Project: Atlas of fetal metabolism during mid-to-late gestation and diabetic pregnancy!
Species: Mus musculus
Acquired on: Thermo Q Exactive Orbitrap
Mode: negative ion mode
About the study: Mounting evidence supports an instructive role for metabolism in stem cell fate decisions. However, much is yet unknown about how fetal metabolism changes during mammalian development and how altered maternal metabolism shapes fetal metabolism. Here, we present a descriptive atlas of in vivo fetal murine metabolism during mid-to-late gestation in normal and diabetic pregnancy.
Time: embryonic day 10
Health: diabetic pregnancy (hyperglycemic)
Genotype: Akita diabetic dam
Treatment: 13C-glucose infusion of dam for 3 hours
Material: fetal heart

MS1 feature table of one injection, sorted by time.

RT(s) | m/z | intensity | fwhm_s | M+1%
537 | 235.9619 | 3.3e4 | 13 | -
537 | 249.0156 | 3.3e4 | 52 | -
537 | 323.0781 | 3.2e4 | 13 | -
537 | 339.9801 | 3.1e4 | 13 | -
537 | 177.9670 | 2.9e4 | 13 | -
537 | 140.0038 | 2.8e4 | 13 | -
537 | 164.0346 | 2.6e4 | 13 | -
537 | 179.9970 | 2.6e4 | 17 | -
540 | 193.0350 | 3.2e5 | 16 | -
540 | 217.9889 | 2.0e5 | 17 | -
540 | 347.0401 | 1.4e5 | 20 | -
540 | 167.0092 | 1.3e5 | 27 | -
540 | 208.0248 | 1.2e5 | 17 | -
540 | 295.9668 | 1.1e5 | 13 | -
540 | 260.0892 | 1.0e5 | 17 | -
540 | 219.0620 | 8.1e4 | 13 | -
540 | 177.0400 | 8.1e4 | 20 | -
540 | 274.1414 | 7.7e4 | 16 | -
540 | 266.0886 | 5.8e4 | 23 | -
540 | 503.1622 | 3.9e4 | 30 | -
540 | 141.0081 | 3.6e4 | 16 | -
540 | 201.0515 | 3.5e4 | 13 | -
540 | 341.0395 | 2.4e4 | 13 | -
540 | 222.9997 | 1.7e4 | 16 | -
543 | 259.9710 | 2.8e5 | 13 | -
543 | 209.0201 | 8.0e4 | 17 | -
543 | 219.9780 | 5.9e4 | 27 | -
543 | 138.9794 | 3.0e4 | 23 | -
543 | 246.0734 | 2.9e4 | 13 | -
543 | 144.9675 | 2.8e4 | 20 | -
543 | 163.0144 | 2.5e4 | 27 | -
543 | 140.0333 | 2.5e4 | 20 | -
543 | 193.1075 | 1.7e4 | 36 | -
543 | 207.0044 | 1.4e4 | 23 | -
546 | 229.0118 | 3.4e5 | 23 | 10
546 | 194.9965 | 2.5e5 | 23 | -
546 | 335.9661 | 2.4e5 | 13 | -
546 | 138.0188 | 1.5e5 | 36 | -
546 | 455.9254 | 1.2e5 | 13 | -
546 | 622.0696 | 9.2e4 | 20 | -
546 | 242.9913 | 9.2e4 | 10 | -
546 | 254.0343 | 6.6e4 | 20 | -
546 | 291.0128 | 6.6e4 | 13 | -
546 | 364.0666 | 5.3e4 | 23 | -
546 | 184.9328 | 4.2e4 | 87 | -
546 | 224.0198 | 4.1e4 | 17 | -
546 | 302.0650 | 2.7e4 | 20 | -
546 | 245.1032 | 2.6e4 | 17 | -
546 | 183.0124 | 2.4e4 | 39 | -
546 | 230.0207 | 1.6e4 | 101 | -
549 | 288.9972 | 2.5e5 | 17 | -
549 | 307.0077 | 2.5e5 | 17 | -
549 | 326.9891 | 2.4e5 | 13 | -
549 | 531.9198 | 2.1e5 | 13 | -
549 | 322.0448 | 2.0e5 | 17 | -
549 | 433.9430 | 1.7e5 | 17 | -
549 | 629.8970 | 1.1e5 | 13 | -
549 | 96.9717 | 1.1e5 | 27 | -
549 | 182.9343 | 9.8e4 | 17 | -
549 | 396.0013 | 8.4e4 | 17 | -
549 | 194.9148 | 8.2e4 | 23 | -
549 | 651.8800 | 8.2e4 | 13 | -
549 | 424.9663 | 5.2e4 | 13 | -
549 | 420.0221 | 4.7e4 | 17 | -
549 | 96.9833 | 4.4e4 | 27 | -
549 | 653.8430 | 4.4e4 | 13 | -
549 | 336.0718 | 3.3e4 | 37 | -
549 | 414.0117 | 3.3e4 | 13 | -
549 | 162.0303 | 2.1e4 | 23 | -
549 | 129.9994 | 1.9e4 | 446 | -
549 | 171.0771 | 1.4e4 | 17 | -
553 | 140.9165 | 3.1e5 | 20 | -
553 | 220.8836 | 2.5e5 | 17 | -
553 | 238.8943 | 1.9e5 | 23 | -
553 | 167.0013 | 1.8e5 | 20 | -
553 | 318.8610 | 1.7e5 | 17 | -
553 | 122.9059 | 1.3e5 | 23 | -
553 | 194.9752 | 1.2e5 | 23 | -
553 | 336.8712 | 1.1e5 | 17 | -
553 | 194.9385 | 1.0e5 | 20 | -
553 | 195.0192 | 8.9e4 | 23 | -
553 | 416.8381 | 5.3e4 | 14 | -
553 | 409.1461 | 5.1e4 | 27 | -
553 | 194.9093 | 4.6e4 | 17 | -
553 | 178.9396 | 4.6e4 | 23 | -
553 | 423.1619 | 3.8e4 | 20 | -
553 | 727.8744 | 3.6e4 | 13 | -
553 | 184.9520 | 3.5e4 | 62 | -
553 | 749.8559 | 3.4e4 | 13 | -
553 | 428.8464 | 3.4e4 | 37 | -
553 | 386.9740 | 2.4e4 | 13 | -
553 | 176.9979 | 2.3e4 | 17 | -
556 | 414.8464 | 3.4e5 | 23 | -
556 | 510.8611 | 2.8e5 | 27 | -
556 | 488.8777 | 2.8e5 | 20 | -
556 | 96.9793 | 2.0e5 | 17 | -
556 | 432.8569 | 1.8e5 | 27 | -
556 | 352.8906 | 1.7e5 | 33 | -
556 | 96.9590 | 1.7e5 | 23 | -
556 | 608.8381 | 1.3e5 | 20 | -
556 | 158.9246 | 1.2e5 | 23 | -
556 | 494.0005 | 1.1e5 | 20 | -
556 | 182.9558 | 1.1e5 | 99 | -
556 | 591.9773 | 9.5e4 | 17 | -
556 | 298.0466 | 7.6e4 | 23 | -
556 | 96.9814 | 7.4e4 | 30 | -
556 | 360.0099 | 7.2e4 | 27 | -
556 | 96.9614 | 6.7e4 | 27 | -
556 | 624.8013 | 5.9e4 | 24 | -
556 | 396.0232 | 5.5e4 | 20 | -
556 | 586.8547 | 5.2e4 | 17 | -
556 | 300.8506 | 5.2e4 | 14 | -
556 | 392.9052 | 5.1e4 | 17 | -
556 | 398.8865 | 4.4e4 | 17 | -
556 | 296.0086 | 4.2e4 | 92 | -
556 | 105.0183 | 4.1e4 | 75 | -
556 | 706.8146 | 4.0e4 | 17 | -
556 | 689.9550 | 4.0e4 | 17 | -
556 | 496.8634 | 3.9e4 | 17 | -
556 | 572.7902 | 3.6e4 | 24 | -
556 | 398.8273 | 3.4e4 | 14 | -
556 | 730.7584 | 3.3e4 | 17 | -
556 | 612.8031 | 3.3e4 | 14 | -
556 | 652.7566 | 2.9e4 | 17 | -
556 | 278.9948 | 2.6e4 | 17 | -
556 | 552.9537 | 2.6e4 | 20 | -
556 | 78.9655 | 2.4e4 | 20 | -
556 | 210.0076 | 2.4e4 | 17 | -
556 | 252.9756 | 2.4e4 | 13 | -
556 | 73.2310 | 2.1e4 | 14 | -
556 | 93.0335 | 2.0e4 | 452 | -
556 | 613.9588 | 1.8e4 | 14 | -
560 | 230.9912 | 1.6e5 | 17 | -
560 | 454.9768 | 1.6e5 | 27 | 20
560 | 364.9449 | 1.4e5 | 20 | -
560 | 96.9945 | 1.4e5 | 24 | -
560 | 96.9721 | 1.1e5 | 13 | -
560 | 412.8701 | 1.1e5 | 37 | -
560 | 262.0329 | 9.7e4 | 27 | -
560 | 194.9778 | 9.6e4 | 27 | -
560 | 96.9437 | 8.0e4 | 37 | -
560 | 632.7821 | 7.9e4 | 24 | -
560 | 504.0119 | 7.9e4 | 33 | -
560 | 96.9551 | 7.4e4 | 23 | -
560 | 601.9885 | 6.4e4 | 30 | -
560 | 458.8536 | 6.0e4 | 30 | -
560 | 526.8240 | 5.6e4 | 27 | -
560 | 428.8574 | 5.0e4 | 24 | -
560 | 543.0305 | 4.6e4 | 17 | -
560 | 738.9848 | 4.1e4 | 13 | -
560 | 728.7958 | 3.8e4 | 24 | -
560 | 641.0079 | 3.0e4 | 13 | -
560 | 229.0717 | 2.9e4 | 20 | -
560 | 395.1303 | 2.8e4 | 23 | -
560 | 414.8869 | 2.7e4 | 24 | -
560 | 552.8030 | 2.3e4 | 30 | -
560 | 286.9695 | 2.3e4 | 17 | -
560 | 164.9856 | 2.2e4 | 14 | -
560 | 78.9503 | 1.8e4 | 17 | -
563 | 534.8047 | 1.3e5 | 30 | -
563 | 236.9920 | 8.8e4 | 20 | -
563 | 194.8751 | 8.3e4 | 23 | -
563 | 265.0430 | 8.2e4 | 30 | -
563 | 172.0002 | 8.0e4 | 20 | -
563 | 532.8436 | 7.6e4 | 30 | -
563 | 406.0348 | 6.4e4 | 54 | -
563 | 474.8128 | 5.9e4 | 24 | -
563 | 269.9782 | 5.7e4 | 17 | -
563 | 630.8205 | 5.5e4 | 27 | -
563 | 132.9967 | 5.4e4 | 17 | -
563 | 363.0200 | 5.3e4 | 27 | -
563 | 203.0670 | 5.2e4 | 20 | -
563 | 96.9631 | 5.0e4 | 23 | -
563 | 232.9025 | 4.6e4 | 65 | -
563 | 574.9361 | 3.9e4 | 20 | -
563 | 292.8662 | 3.6e4 | 20 | -
563 | 133.0546 | 3.6e4 | 17 | -
563 | 164.9949 | 3.3e4 | 13 | -
563 | 180.9904 | 2.9e4 | 13 | -
563 | 436.8282 | 2.7e4 | 27 | -
563 | 184.9692 | 2.6e4 | 200 | -
563 | 272.9477 | 2.5e4 | 13 | -
563 | 205.0253 | 2.4e4 | 13 | -
563 | 326.9348 | 2.4e4 | 20 | -
563 | 133.0338 | 2.1e4 | 13 | -
563 | 82.0049 | 2.1e4 | 13 | -
563 | 228.2050 | 2.0e4 | 404 | -
563 | 548.8083 | 2.0e4 | 23 | -
563 | 77.0134 | 1.9e4 | 30 | -
566 | 236.9028 | 1.6e5 | 44 | -
566 | 182.9369 | 1.3e5 | 30 | -
566 | 394.8466 | 9.1e4 | 37 | -
566 | 454.8391 | 8.8e4 | 44 | -
566 | 262.9967 | 6.7e4 | 20 | -
566 | 255.9131 | 5.6e4 | 40 | -
566 | 330.8796 | 5.5e4 | 37 | -
566 | 330.8710 | 5.1e4 | 47 | -
566 | 190.9513 | 3.3e4 | 17 | -
566 | 118.0136 | 2.7e4 | 13 | -
566 | 416.9665 | 2.3e4 | 27 | -
566 | 623.9701 | 1.8e4 | 27 | -
570 | 289.0336 | 3.2e5 | 23 | 15
570 | 196.8944 | 1.9e5 | 27 | -
570 | 387.0105 | 1.6e5 | 20 | -
570 | 198.0040 | 1.2e5 | 23 | -
570 | 198.9175 | 1.1e5 | 72 | -
570 | 434.8645 | 8.7e4 | 41 | -
570 | 182.9390 | 7.9e4 | 17 | -
570 | 146.0086 | 5.0e4 | 20 | -
570 | 406.0930 | 4.9e4 | 24 | -
570 | 378.8873 | 4.2e4 | 40 | -
570 | 184.9346 | 3.9e4 | 43 | -
570 | 484.9873 | 3.9e4 | 13 | -
570 | 535.0374 | 3.6e4 | 17 | -
570 | 292.0436 | 3.0e4 | 13 | -
570 | 434.8513 | 3.0e4 | 65 | -
570 | 280.9102 | 2.9e4 | 41 | -
570 | 518.8197 | 2.9e4 | 30 | -
570 | 165.0756 | 2.8e4 | 13 | -
570 | 335.1579 | 1.9e4 | 13 | -
570 | 221.9841 | 1.9e4 | 30 | -
570 | 212.0199 | 1.8e4 | 27 | -
570 | 162.0189 | 1.4e4 | 17 | -
573 | 189.0512 | 3.0e5 | 20 | 8
573 | 304.9919 | 1.9e5 | 20 | -
573 | 314.8807 | 1.3e5 | 41 | -
573 | 272.9244 | 6.3e4 | 54 | -
573 | 377.0133 | 6.2e4 | 17 | -
573 | 216.9159 | 4.9e4 | 72 | -
573 | 314.8935 | 4.8e4 | 47 | -
573 | 454.9326 | 3.9e4 | 13 | -
573 | 411.9964 | 3.5e4 | 17 | -
573 | 332.8910 | 2.9e4 | 51 | -
573 | 402.9688 | 2.7e4 | 13 | -
573 | 574.7986 | 2.2e4 | 23 | -
573 | 379.0191 | 2.2e4 | 13 | -
573 | 232.0463 | 2.2e4 | 20 | -
573 | 352.8620 | 2.0e4 | 30 | -
573 | 417.0214 | 2.0e4 | 24 | -
573 | 525.9940 | 2.0e4 | 48 | -
573 | 438.8537 | 1.8e4 | 37 | -
573 | 117.0547 | 1.8e4 | 252 | -
573 | 350.9016 | 1.7e4 | 24 | -
573 | 312.9780 | 1.6e4 | 13 | -
576 | 568.0582 | 2.8e5 | 20 | 36
576 | 571.0684 | 2.3e5 | 17 | 18
576 | 258.9782 | 2.1e5 | 17 | -
576 | 356.9553 | 1.5e5 | 20 | -
576 | 282.0208 | 1.2e5 | 17 | 28
576 | 336.8878 | 1.0e5 | 51 | -
576 | 374.0767 | 9.8e4 | 27 | 31
576 | 361.0088 | 9.2e4 | 17 | -
576 | 252.0188 | 8.0e4 | 30 | -
576 | 346.9482 | 7.8e4 | 24 | -
576 | 467.0002 | 7.7e4 | 13 | -
576 | 685.0082 | 6.8e4 | 17 | -
576 | 328.9377 | 6.4e4 | 20 | -
576 | 356.8620 | 6.4e4 | 51 | -
576 | 415.0372 | 6.3e4 | 17 | -
576 | 128.9845 | 5.8e4 | 17 | -
576 | 663.0255 | 5.4e4 | 13 | -
576 | 426.9143 | 5.3e4 | 17 | -
576 | 232.8936 | 5.2e4 | 72 | -
576 | 782.9847 | 4.7e4 | 17 | -
576 | 276.8957 | 4.4e4 | 55 | -
576 | 390.9552 | 3.9e4 | 17 | -
576 | 304.9824 | 3.3e4 | 13 | -
576 | 134.9873 | 2.7e4 | 24 | -
576 | 352.8524 | 2.4e4 | 48 | -
576 | 135.0342 | 2.3e4 | 17 | -
576 | 424.9514 | 1.6e4 | 14 | -
576 | 374.8726 | 1.6e4 | 17 | -
580 | 181.0139 | 3.8e5 | 20 | 7
580 | 404.0145 | 3.5e5 | 14 | 10
580 | 308.0580 | 1.6e5 | 79 | -
580 | 293.9696 | 1.0e5 | 20 | -
580 | 289.1159 | 8.7e4 | 17 | -
580 | 391.0275 | 7.0e4 | 17 | -
580 | 280.9821 | 6.7e4 | 20 | -
580 | 587.0313 | 4.7e4 | 17 | -
580 | 299.0447 | 4.1e4 | 17 | -
580 | 326.9738 | 4.0e4 | 20 | -
580 | 184.0012 | 3.4e4 | 17 | -
580 | 184.9520 | 3.4e4 | 34 | -
580 | 203.0194 | 3.3e4 | 21 | -
580 | 180.0045 | 3.3e4 | 21 | -
580 | 279.0043 | 3.1e4 | 14 | -
580 | 221.0302 | 3.0e4 | 38 | -
580 | 456.8470 | 2.4e4 | 38 | -
580 | 358.8699 | 2.0e4 | 45 | -
580 | 234.9264 | 1.8e4 | 52 | -
583 | 152.0015 | 2.3e5 | 21 | -
583 | 176.0195 | 6.5e4 | 17 | -
583 | 197.0201 | 6.1e4 | 31 | -
583 | 207.0045 | 5.1e4 | 45 | -
583 | 95.0240 | 4.7e4 | 27 | -
583 | 402.9955 | 4.7e4 | 24 | -
583 | 358.8873 | 3.5e4 | 58 | -
583 | 163.0144 | 2.5e4 | 34 | -
583 | 310.9888 | 2.5e4 | 31 | -
583 | 250.0109 | 2.3e4 | 55 | -
583 | 476.8209 | 2.1e4 | 38 | -
583 | 166.9747 | 2.0e4 | 27 | -
587 | 362.0514 | 2.9e5 | 17 | 18
587 | 425.0814 | 2.9e5 | 17 | 16
587 | 505.9889 | 1.4e5 | 28 | 15
587 | 201.9813 | 1.0e5 | 21 | -
587 | 523.0578 | 6.8e4 | 17 | -
587 | 319.0439 | 6.3e4 | 38 | -
587 | 536.0694 | 5.8e4 | 17 | -
587 | 415.0768 | 5.1e4 | 17 | -
587 | 220.8997 | 4.5e4 | 62 | -
587 | 138.0301 | 4.2e4 | 21 | -
587 | 460.0284 | 4.2e4 | 17 | -
587 | 182.0206 | 3.6e4 | 44 | -
587 | 254.8760 | 3.5e4 | 52 | -
587 | 182.9447 | 3.2e4 | 102 | -
587 | 238.8983 | 3.1e4 | 45 | -
587 | 294.9061 | 3.1e4 | 59 | -
587 | 231.0874 | 3.0e4 | 21 | -
587 | 388.9665 | 3.0e4 | 28 | -
587 | 428.0170 | 2.9e4 | 52 | -
587 | 206.0206 | 2.6e4 | 65 | -
587 | 175.9460 | 2.3e4 | 75 | -
587 | 396.8544 | 1.9e4 | 45 | -
587 | 145.9491 | 1.6e4 | 38 | -
587 | 110.0238 | 1.3e4 | 334 | -
590 | 175.0356 | 3.8e5 | 18 | 20
590 | 198.9882 | 3.2e5 | 21 | 8
590 | 132.0294 | 1.6e5 | 24 | 15
590 | 317.0994 | 1.0e5 | 17 | -
590 | 154.9978 | 9.1e4 | 24 | -
590 | 194.9057 | 5.8e4 | 45 | -
590 | 527.9575 | 4.6e4 | 28 | -
590 | 273.0137 | 3.4e4 | 17 | -
590 | 263.4760 | 2.7e4 | 24 | -
590 | 178.9028 | 2.2e4 | 55 | -
590 | 210.0044 | 1.8e4 | 18 | -
590 | 213.0075 | 1.6e4 | 21 | -
594 | 184.9850 | 2.1e5 | 17 | -
594 | 262.0330 | 2.1e5 | 17 | -
594 | 265.0431 | 1.9e5 | 17 | -
594 | 378.9818 | 1.4e5 | 17 | -
594 | 416.9669 | 7.4e4 | 17 | -
594 | 476.9593 | 7.3e4 | 28 | -
594 | 337.0004 | 6.3e4 | 17 | -
594 | 454.9770 | 6.2e4 | 21 | -
594 | 363.0203 | 5.6e4 | 17 | -
594 | 160.9615 | 5.5e4 | 21 | -
594 | 519.0525 | 5.3e4 | 10 | -
594 | 312.8916 | 5.1e4 | 35 | -
594 | 94.9919 | 4.6e4 | 51 | -
594 | 360.0101 | 3.9e4 | 17 | -
594 | 262.9636 | 3.6e4 | 17 | -
594 | 281.0048 | 3.5e4 | 21 | -
594 | 574.9372 | 3.0e4 | 14 | -
594 | 187.9953 | 2.7e4 | 14 | -
594 | 220.9832 | 2.5e4 | 17 | -
594 | 498.9417 | 2.3e4 | 14 | -
594 | 179.0208 | 2.2e4 | 24 | -
594 | 400.9640 | 2.1e4 | 14 | -
594 | 253.9241 | 2.1e4 | 38 | -
594 | 212.9545 | 2.0e4 | 14 | -
594 | 162.0303 | 1.3e4 | 14 | -
594 | 99.0077 | 1.2e4 | 48 | -
597 | 252.9246 | 2.1e5 | 38 | -
597 | 155.0091 | 1.5e5 | 21 | -
597 | 330.9022 | 7.5e4 | 35 | -
597 | 238.9106 | 6.7e4 | 52 | -
597 | 223.0245 | 6.4e4 | 24 | -
597 | 181.0252 | 5.7e4 | 65 | -
597 | 215.0561 | 3.3e4 | 28 | -
597 | 278.9211 | 2.9e4 | 45 | -
597 | 230.9968 | 2.7e4 | 17 | -
597 | 270.9354 | 2.5e4 | 31 | -
597 | 380.8694 | 1.8e4 | 38 | -
597 | 77.0134 | 1.7e4 | 189 | -
601 | 401.0609 | 3.9e5 | 14 | 13
601 | 225.0153 | 1.4e5 | 25 | 9
601 | 285.0734 | 1.3e5 | 17 | -
601 | 274.1415 | 1.3e5 | 21 | -
601 | 201.1355 | 1.1e5 | 24 | -
601 | 349.0547 | 7.3e4 | 28 | -
601 | 208.0248 | 7.1e4 | 25 | -
601 | 116.9276 | 4.0e4 | 48 | -
601 | 302.1476 | 3.7e4 | 21 | -
601 | 461.0282 | 2.9e4 | 17 | -
601 | 372.1185 | 2.7e4 | 14 | -
601 | 206.0095 | 2.3e4 | 17 | -
601 | 254.9206 | 2.0e4 | 28 | -
601 | 200.9432 | 2.0e4 | 69 | -
601 | 275.0888 | 2.0e4 | 14 | -
601 | 408.8794 | 1.9e4 | 21 | -
601 | 151.0371 | 1.9e4 | 14 | -
601 | 426.8900 | 1.7e4 | 21 | -
601 | 138.9463 | 1.2e4 | 18 | -
604 | 136.0144 | 1.3e5 | 21 | -
604 | 154.9743 | 1.1e5 | 17 | -
604 | 209.0203 | 9.4e4 | 25 | -
604 | 326.9812 | 9.0e4 | 14 | -
